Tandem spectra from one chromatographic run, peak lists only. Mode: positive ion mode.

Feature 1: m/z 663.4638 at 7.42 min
663.465 999
661.461 20
636.408 16
635.917 21
635.422 39
629.424 16
628.910 20
628.412 15
549.318 17
485.350 15
373.218 16
341.182 16
336.178 25
301.146 17
209.118 15
149.105 16
131.068 14
117.095 33

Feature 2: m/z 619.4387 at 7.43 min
619.439 999
591.883 18
591.393 14
585.407 16
584.882 25
584.375 28
558.013 22
540.011 46
477.985 23
463.241 15
357.245 16
352.932 14
345.241 16
333.238 15
321.240 23
297.245 18
247.930 15
131.073 27

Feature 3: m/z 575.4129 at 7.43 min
575.412 999
548.375 16
541.856 21
541.359 55
540.858 61
540.353 120
518.997 30
443.264 22
375.257 16
301.142 19
298.246 19
297.240 17
293.197 19
291.228 23
287.138 20
131.071 21
117.092 17
103.036 16

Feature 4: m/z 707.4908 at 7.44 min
707.490 999
705.462 31
679.454 31
672.480 34
672.379 25
655.445 24
604.032 24
571.104 32
504.090 24
474.370 26
409.323 27
399.242 24
345.249 27
291.229 26
273.214 25
265.148 26
233.173 48
161.136 25

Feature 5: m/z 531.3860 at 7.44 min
531.386 999
529.347 13
497.808 16
497.332 21
496.974 14
496.832 14
496.330 101
489.372 13
397.706 14
382.839 17
335.048 13
332.720 14
293.210 14
273.191 13
209.095 14
181.086 15
165.086 12
130.070 13

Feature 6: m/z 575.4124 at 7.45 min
575.412 999
572.835 28
548.368 25
547.912 13
547.865 15
547.359 20
541.358 15
540.857 29
540.352 21
537.351 14
388.088 13
375.191 15
340.085 12
301.149 16
297.248 15
291.235 14
233.181 13
117.092 18

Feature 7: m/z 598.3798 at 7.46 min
598.379 999
596.522 23
591.338 22
570.377 30
569.872 51
569.376 21
563.369 29
562.865 95
562.364 64
535.297 28
481.262 24
361.180 21
311.257 20
301.139 73
157.124 31
147.122 19
117.087 20
103.076 22

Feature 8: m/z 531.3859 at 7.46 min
531.387 999
497.828 12
497.335 21
496.831 55
496.330 132
471.318 11
452.994 11
361.858 12
361.794 10
357.248 14
337.202 12
319.196 16
290.168 10
199.127 12
164.984 11
159.111 11
156.161 11
131.071 13

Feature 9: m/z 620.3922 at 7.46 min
620.394 999
591.889 55
591.386 55
584.384 32
558.014 41
540.012 70
478.968 27
477.985 47
393.971 36
347.167 36
333.234 30
322.270 52
321.239 52
309.956 30
183.136 30
165.132 26
157.120 28
117.092 34

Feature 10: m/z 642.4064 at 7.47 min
642.406 999
621.872 37
614.404 43
613.899 77
613.394 85
609.364 46
606.388 49
469.356 49
441.283 55
423.271 55
346.270 59
343.217 44
333.243 41
333.151 41
327.229 42
297.241 44
233.176 53
223.127 75

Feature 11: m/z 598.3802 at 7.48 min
598.380 999
590.881 22
569.881 43
569.375 83
562.872 23
562.374 33
444.312 19
419.224 37
362.179 23
361.183 35
303.137 23
302.249 23
301.136 35
209.096 23
175.138 20
147.121 24
115.076 23
87.043 31

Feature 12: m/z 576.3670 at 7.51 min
576.367 999
549.323 29
548.366 17
547.862 29
547.366 39
540.359 18
491.282 21
375.204 26
355.207 18
317.159 25
286.294 16
259.122 19
253.214 22
238.136 18
235.204 16
187.080 16
117.091 17
108.084 16

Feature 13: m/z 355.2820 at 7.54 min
355.280 999
317.250 77
300.082 87
280.181 81
268.157 75
262.140 77
258.199 82
230.136 107
218.945 81
203.167 89
194.093 81
184.003 81
157.111 116
149.035 100
148.085 75
146.084 88
135.062 80
106.043 102

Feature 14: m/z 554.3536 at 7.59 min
554.352 999
552.555 30
527.353 28
526.358 44
525.853 71
525.674 27
525.351 67
505.290 35
498.283 34
414.836 29
389.212 30
331.168 45
232.146 37
213.049 26
199.029 27
164.938 28
117.094 31
81.068 27

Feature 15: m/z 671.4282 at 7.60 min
671.426 999
664.726 44
654.403 46
642.948 69
636.413 92
635.912 58
635.414 150
441.275 44
427.182 53
416.059 47
381.246 60
363.211 59
329.273 51
279.236 71
261.215 53
131.071 82
108.082 55
65.012 44

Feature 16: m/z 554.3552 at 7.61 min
554.354 999
551.350 65
531.347 54
525.853 116
525.340 54
501.146 58
495.333 63
447.261 78
437.344 92
394.337 55
349.138 60
331.169 61
313.220 82
303.076 54
187.158 57
117.094 51
99.093 61
96.998 53

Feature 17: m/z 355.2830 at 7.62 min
355.283 999
320.864 155
317.970 126
243.107 141
238.127 139
218.929 143
185.081 132
179.096 134
176.073 126
175.151 215
164.097 147
135.120 134
122.965 147
111.979 124
111.062 149
91.052 128
79.053 122
77.011 163

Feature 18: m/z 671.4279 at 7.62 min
671.428 999
669.411 52
668.494 40
668.403 32
667.400 30
642.427 44
636.418 37
635.418 72
611.759 34
389.253 37
371.248 37
357.240 44
274.886 31
232.071 31
214.144 46
184.049 31
175.135 36
117.091 40

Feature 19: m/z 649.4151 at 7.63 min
649.416 999
620.904 31
620.402 50
613.902 34
613.894 60
487.316 37
447.305 43
381.235 40
348.290 31
337.106 59
336.257 138
335.257 572
335.126 45
334.244 55
201.046 30
131.072 84
117.093 41
97.104 30

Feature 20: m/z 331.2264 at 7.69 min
331.222 999
329.247 170
329.191 151
317.854 118
305.216 141
285.174 144
246.092 129
224.070 113
185.103 168
183.982 179
181.055 108
178.079 125
153.000 108
148.127 113
139.099 117
137.166 113
96.090 118
95.031 110

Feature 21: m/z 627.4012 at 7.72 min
627.401 999
625.899 16
599.908 21
599.395 25
598.905 46
598.392 42
574.836 14
361.226 14
361.184 27
335.195 19
331.223 25
328.059 13
323.206 19
317.182 28
301.140 20
233.170 14
146.022 13
87.043 15

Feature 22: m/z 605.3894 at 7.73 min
605.388 999
586.380 17
576.893 43
576.386 56
569.374 17
547.695 20
547.369 24
471.334 16
375.199 28
335.192 19
331.223 35
317.180 15
301.141 18
165.094 19
117.088 19
103.038 16
99.081 16
79.068 18

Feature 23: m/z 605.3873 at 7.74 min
605.388 999
577.902 21
577.380 16
576.882 42
576.387 46
547.355 19
471.344 18
433.243 30
375.198 24
331.223 26
317.204 21
317.161 27
301.136 18
291.154 17
199.152 17
166.097 17
165.090 28
115.076 20

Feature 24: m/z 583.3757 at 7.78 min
583.375 999
555.359 43
554.871 108
554.364 121
546.375 32
528.668 43
528.354 45
526.344 31
525.332 41
307.223 47
301.144 36
244.130 30
192.061 40
146.063 51
134.048 30
131.072 33
117.091 43
87.047 38

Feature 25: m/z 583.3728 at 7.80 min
583.374 999
580.363 29
555.365 48
554.872 60
554.370 65
527.999 48
516.336 38
505.297 26
490.344 27
447.252 28
371.238 35
331.219 44
312.877 26
309.238 31
307.222 33
205.150 29
147.080 38
79.056 29

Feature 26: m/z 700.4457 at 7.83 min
700.445 999
697.511 42
671.953 49
671.438 49
664.437 29
622.294 27
589.316 27
375.248 34
373.236 41
368.879 30
352.866 29
317.168 28
233.177 31
226.952 27
195.144 29
175.133 47
117.090 49
103.037 30

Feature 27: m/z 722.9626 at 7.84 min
722.961 999
693.965 41
693.462 59
687.452 52
653.664 34
436.227 39
415.327 40
393.298 34
341.185 42
263.193 34
233.176 40
197.121 32
175.134 39
157.103 37
155.106 34
117.088 41
108.082 32
103.037 57

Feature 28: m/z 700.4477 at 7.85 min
700.446 999
684.391 18
681.399 19
672.951 23
672.444 23
671.939 25
671.446 34
665.435 22
506.328 19
373.276 25
373.234 20
340.172 18
335.255 27
327.227 22
255.152 31
226.950 18
117.094 28
99.084 19

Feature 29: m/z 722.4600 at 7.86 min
722.459 999
693.966 35
693.460 58
689.428 24
643.494 20
609.342 22
515.301 19
469.343 19
434.344 19
377.182 34
373.235 28
319.140 28
289.153 21
175.127 26
137.107 38
114.059 21
108.090 21
77.038 22

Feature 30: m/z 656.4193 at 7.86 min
656.418 999
628.409 31
627.913 43
627.412 71
620.906 42
616.866 30
596.723 27
596.050 68
477.470 28
468.289 27
378.332 39
361.181 41
331.232 40
175.130 31
117.090 40
115.074 37
108.086 31
90.976 36

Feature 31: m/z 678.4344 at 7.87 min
678.434 999
649.937 30
649.431 27
648.435 14
579.342 15
517.375 15
352.249 13
351.252 59
349.236 16
347.171 16
289.137 16
233.170 14
201.121 13
175.130 28
117.091 17
108.083 26
101.061 18
99.080 13

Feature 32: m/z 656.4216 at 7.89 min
656.420 999
653.472 14
647.929 13
628.421 16
627.913 14
627.415 44
620.694 13
620.411 14
605.377 15
596.054 21
401.211 15
373.226 15
303.139 16
233.177 17
175.131 23
115.077 18
89.061 14
87.044 18

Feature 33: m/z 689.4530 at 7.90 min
686.928 670
686.429 703
685.915 473
681.404 539
623.367 555
565.321 456
507.280 691
503.317 403
449.239 769
391.194 444
333.151 999
331.282 362
233.173 728
184.078 370
117.091 535
115.072 535
103.074 485
103.038 654

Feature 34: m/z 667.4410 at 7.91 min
665.899 456
665.492 999
664.915 510
664.401 431
637.379 983
610.720 564
580.331 394
579.329 709
521.291 473
463.248 481
429.280 468
405.209 551
387.195 485
231.083 464
175.134 419
159.028 526
115.076 622
103.038 900

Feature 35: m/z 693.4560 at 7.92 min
693.459 999
691.441 69
690.433 147
689.938 82
684.365 55
667.417 50
656.415 66
623.406 47
617.518 48
357.232 51
339.218 72
321.207 78
251.197 45
171.107 44
133.089 64
131.069 61
117.090 71
108.088 54

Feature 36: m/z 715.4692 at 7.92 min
715.465 999
712.432 194
711.929 91
706.973 78
678.935 265
678.450 365
649.937 78
373.228 113
357.195 88
332.777 86
327.232 118
308.276 84
306.281 153
255.068 82
197.073 78
111.074 82
108.088 87
103.075 79

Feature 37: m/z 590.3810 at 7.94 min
590.383 999
555.369 130
554.873 321
554.371 422
545.364 68
534.351 70
533.008 109
477.254 68
411.360 182
403.226 71
402.012 70
389.248 77
371.243 74
281.260 84
270.232 67
196.104 71
183.084 71
89.026 79

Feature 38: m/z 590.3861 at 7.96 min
590.385 999
555.366 208
554.876 558
554.371 828
533.357 154
533.013 290
532.695 202
453.222 114
411.363 227
322.878 114
300.898 122
186.130 136
160.122 114
150.108 117
117.041 111
116.066 113
115.077 119
99.083 131

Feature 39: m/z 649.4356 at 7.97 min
649.432 999
646.473 121
645.898 102
637.683 83
591.387 82
589.773 66
450.820 95
420.237 64
361.226 76
353.204 64
351.254 100
237.163 84
197.000 73
139.895 76
131.075 77
117.094 70
117.062 79
108.083 66

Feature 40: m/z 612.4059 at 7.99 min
612.403 999
605.470 26
604.883 26
583.902 36
583.400 89
573.197 28
503.430 33
461.255 29
429.269 32
389.222 33
307.212 33
305.160 37
301.141 51
275.144 30
162.137 29
123.119 29
117.090 27
116.074 27

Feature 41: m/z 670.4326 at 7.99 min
670.430 999
668.423 64
667.917 85
635.412 180
634.919 193
634.415 379
634.214 97
610.742 168
593.341 65
463.275 80
345.190 83
329.203 66
317.043 64
263.256 67
203.015 73
161.100 65
131.073 148
87.046 70

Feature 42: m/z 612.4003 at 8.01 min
612.401 999
583.901 74
583.401 89
567.235 22
499.365 20
390.254 34
389.221 23
343.236 28
336.301 19
334.250 25
333.202 20
327.230 28
300.112 19
273.175 21
216.097 22
154.129 21
95.055 23
81.074 22

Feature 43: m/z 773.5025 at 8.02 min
773.500 999
769.485 48
745.529 34
744.480 69
737.461 46
677.431 36
661.558 38
505.350 49
497.343 39
448.250 41
221.153 33
214.149 36
166.098 33
157.125 60
157.108 34
108.087 33
99.079 40
87.046 76

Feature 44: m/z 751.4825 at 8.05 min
751.482 999
723.474 24
722.486 37
667.394 28
487.317 26
473.234 20
448.213 25
435.235 18
427.199 18
425.186 21
377.176 26
331.210 26
325.204 35
279.128 17
137.103 27
117.092 27
108.085 29
99.083 21

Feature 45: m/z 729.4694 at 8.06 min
729.470 999
727.457 28
726.498 19
718.268 17
700.971 24
700.474 27
698.627 17
623.360 22
451.244 19
421.159 19
373.234 22
331.216 19
310.194 19
215.141 16
175.136 21
166.130 22
117.093 22
87.043 16

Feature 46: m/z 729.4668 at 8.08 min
729.468 999
727.459 17
701.961 13
701.470 25
700.469 29
563.388 13
449.230 13
447.293 14
334.165 19
310.239 12
283.218 13
233.172 16
216.110 13
188.100 12
186.125 13
157.119 14
117.090 18
99.081 14

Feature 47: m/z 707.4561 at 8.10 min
707.456 999
705.458 19
704.484 15
695.413 15
679.953 18
679.452 18
678.952 40
678.448 48
580.328 13
521.305 13
505.321 13
405.206 14
389.254 20
347.168 14
289.124 23
157.122 29
117.090 16
99.078 15

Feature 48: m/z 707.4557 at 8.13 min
707.456 999
678.455 24
674.913 19
574.860 19
551.328 17
447.290 23
347.166 22
313.199 19
289.117 18
233.170 23
223.127 20
198.133 17
175.136 22
151.151 16
148.092 18
141.091 17
117.093 34
103.040 19

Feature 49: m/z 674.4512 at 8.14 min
671.935 450
671.430 310
651.395 643
593.353 723
535.317 476
478.273 326
477.263 999
419.222 926
389.250 296
361.187 553
359.213 333
341.261 303
303.147 323
159.141 303
119.068 326
117.090 413
115.072 316
103.038 663

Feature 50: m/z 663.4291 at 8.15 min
663.429 999
661.475 14
635.426 22
634.928 25
634.425 49
549.306 12
491.288 16
447.289 12
433.239 32
376.205 12
375.198 17
325.210 12
317.159 18
233.173 12
175.133 20
157.120 22
117.093 27
103.040 14

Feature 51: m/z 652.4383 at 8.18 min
650.398 481
649.768 443
619.895 616
607.367 464
596.400 583
596.064 632
583.383 545
549.321 529
491.292 723
447.291 432
434.237 513
433.239 891
375.204 999
337.270 626
233.176 540
147.097 508
117.093 691
103.038 659

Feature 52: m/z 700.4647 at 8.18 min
700.462 999
697.421 120
696.929 108
670.930 90
670.422 67
664.924 73
664.432 130
663.936 203
663.794 63
663.563 68
663.428 417
640.392 78
612.913 71
579.333 69
226.945 87
157.113 63
131.076 108
117.091 139

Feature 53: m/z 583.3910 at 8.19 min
583.389 999
581.345 274
578.368 162
574.988 174
570.326 155
549.302 235
516.851 171
447.290 221
325.231 162
273.172 159
244.171 155
222.166 152
173.115 159
149.093 304
132.986 166
126.068 159
89.056 159
87.047 257

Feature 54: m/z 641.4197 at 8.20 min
641.420 999
639.702 24
638.704 24
613.417 54
612.923 45
612.418 80
586.383 58
581.699 41
581.387 25
527.156 24
505.291 31
474.971 24
467.815 26
456.835 24
447.252 29
265.928 23
233.180 23
131.074 24

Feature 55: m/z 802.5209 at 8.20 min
802.520 999
800.485 56
799.515 47
797.423 45
789.299 58
773.529 68
769.474 54
482.322 46
463.230 45
299.148 46
192.106 52
183.140 88
165.130 44
127.080 50
117.088 66
104.043 52
101.092 49
87.045 50

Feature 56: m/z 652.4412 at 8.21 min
650.419 999
648.904 352
605.352 486
596.743 321
596.049 794
473.275 334
462.777 326
445.287 441
433.246 415
417.247 321
389.251 464
361.214 312
319.199 495
234.903 361
233.074 366
117.090 428
102.072 343
99.059 326

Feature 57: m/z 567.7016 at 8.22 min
567.704 999
564.380 263
548.621 317
527.343 238
518.578 247
514.818 235
512.687 270
506.326 244
462.289 479
411.852 247
331.252 266
327.229 270
227.189 298
226.955 282
158.966 289
138.093 232
108.085 339
97.070 270

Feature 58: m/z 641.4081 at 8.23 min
641.408 999
639.410 29
614.924 19
613.912 26
613.420 24
612.916 50
612.411 105
603.903 20
603.411 19
586.069 18
581.366 51
581.060 20
447.245 33
389.210 22
344.125 18
331.165 43
186.121 22
161.124 18

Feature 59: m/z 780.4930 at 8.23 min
780.490 999
751.999 25
751.491 28
725.425 26
680.359 20
551.281 20
505.320 22
447.280 24
349.180 19
331.126 20
263.185 19
195.084 19
175.134 31
157.121 36
157.079 23
117.089 29
108.086 26
87.044 22

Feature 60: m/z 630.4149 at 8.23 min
627.378 486
622.375 607
569.356 533
563.332 628
516.831 526
505.305 574
487.280 547
447.260 992
332.176 702
331.212 614
331.167 547
325.218 587
233.176 999
233.153 506
121.101 479
117.091 722
117.054 857
108.087 675

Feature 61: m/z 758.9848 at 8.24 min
758.980 999
756.441 24
729.984 35
729.485 29
722.463 31
721.975 23
664.779 23
638.388 24
595.360 23
485.176 27
389.248 34
387.207 23
367.258 24
333.147 41
175.133 41
140.069 23
117.088 52
103.036 51

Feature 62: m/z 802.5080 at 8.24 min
802.504 999
801.007 43
800.473 35
774.506 54
773.504 55
769.469 54
473.352 41
461.240 35
407.309 36
396.292 42
300.879 36
222.137 38
215.147 72
189.113 45
186.120 36
165.124 34
117.090 35
109.108 43

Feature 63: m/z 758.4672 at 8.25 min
758.464 999
755.438 13
749.471 15
730.451 15
729.463 14
722.705 13
722.461 14
681.409 14
507.253 14
449.222 13
371.227 14
333.140 18
275.101 23
175.129 35
150.051 13
146.110 13
131.065 14
117.087 40

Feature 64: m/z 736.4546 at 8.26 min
736.452 999
707.958 14
707.449 36
704.422 15
700.955 20
700.438 24
678.760 18
663.393 15
447.277 19
407.201 15
353.198 15
313.186 17
205.135 29
195.099 16
175.132 47
137.108 14
117.086 26
103.040 30

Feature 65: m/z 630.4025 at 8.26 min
621.363 812
591.362 491
573.351 536
571.373 480
563.326 587
505.285 632
485.337 542
447.275 649
447.259 513
437.223 480
390.241 502
389.247 711
389.205 694
349.177 575
313.182 587
255.151 496
117.053 564
115.071 999

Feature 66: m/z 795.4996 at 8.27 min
795.503 999
793.964 45
793.510 51
792.459 83
791.967 42
758.972 76
659.264 48
639.373 48
634.640 35
486.336 46
485.351 50
447.278 35
313.196 35
186.119 68
175.123 47
159.033 34
131.067 46
87.038 34

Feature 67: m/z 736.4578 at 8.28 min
736.458 999
733.980 11
733.771 11
733.271 10
729.728 13
707.954 12
707.453 19
678.763 14
579.323 16
521.278 17
447.290 11
347.161 13
264.169 10
255.157 13
175.127 19
157.116 17
117.088 12
108.085 24

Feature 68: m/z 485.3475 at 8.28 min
485.347 999
483.374 176
481.769 55
401.221 59
370.859 57
351.152 58
328.227 54
327.224 71
310.088 56
271.973 57
247.056 61
242.902 55
239.039 53
235.166 55
177.088 70
136.075 57
107.046 57
99.058 56

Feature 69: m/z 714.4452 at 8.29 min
714.445 999
712.417 16
686.935 14
685.948 45
685.445 41
678.443 14
593.335 16
535.300 22
477.254 19
361.175 20
233.169 16
213.099 18
176.129 15
175.129 16
157.115 21
117.087 17
115.072 14
103.036 19

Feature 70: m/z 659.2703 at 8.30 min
659.270 999
657.423 229
657.372 99
656.997 117
656.926 372
656.710 111
656.418 378
648.151 117
601.051 99
600.713 308
491.262 101
403.191 102
319.178 98
318.150 115
157.120 139
137.169 115
131.066 149
120.006 98

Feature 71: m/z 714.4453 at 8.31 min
714.445 999
712.427 12
711.924 10
711.420 13
686.953 9
686.444 15
685.950 20
685.436 29
477.250 24
419.224 15
389.237 10
361.177 13
306.269 9
205.101 9
175.132 13
117.086 19
108.081 13
103.035 12

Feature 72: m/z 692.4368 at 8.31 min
692.432 999
664.433 29
663.965 23
663.434 51
635.381 26
635.071 36
510.949 18
433.225 18
375.201 18
363.155 18
338.268 18
226.939 17
117.089 29
115.073 34
108.082 27
103.039 19
101.094 17
99.077 20

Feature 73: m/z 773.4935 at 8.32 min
773.492 999
771.470 39
770.485 43
769.962 64
711.356 34
707.951 37
689.904 35
622.290 36
585.264 38
545.350 34
309.189 38
239.143 36
226.943 42
173.007 42
158.957 55
157.120 35
137.100 41
97.062 35

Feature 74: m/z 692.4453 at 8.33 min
692.445 999
689.431 18
664.454 15
663.943 29
663.490 13
663.441 60
635.078 22
630.730 18
630.069 14
447.290 12
390.254 14
375.192 15
313.192 13
175.130 24
157.124 16
117.090 32
115.074 12
103.038 22

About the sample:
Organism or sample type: Mus musculus
MS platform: maXis
Treatment: pHMO in drinking water
Treatment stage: Post-treatment
Time: day after treatment: d13
Material: feces
Method: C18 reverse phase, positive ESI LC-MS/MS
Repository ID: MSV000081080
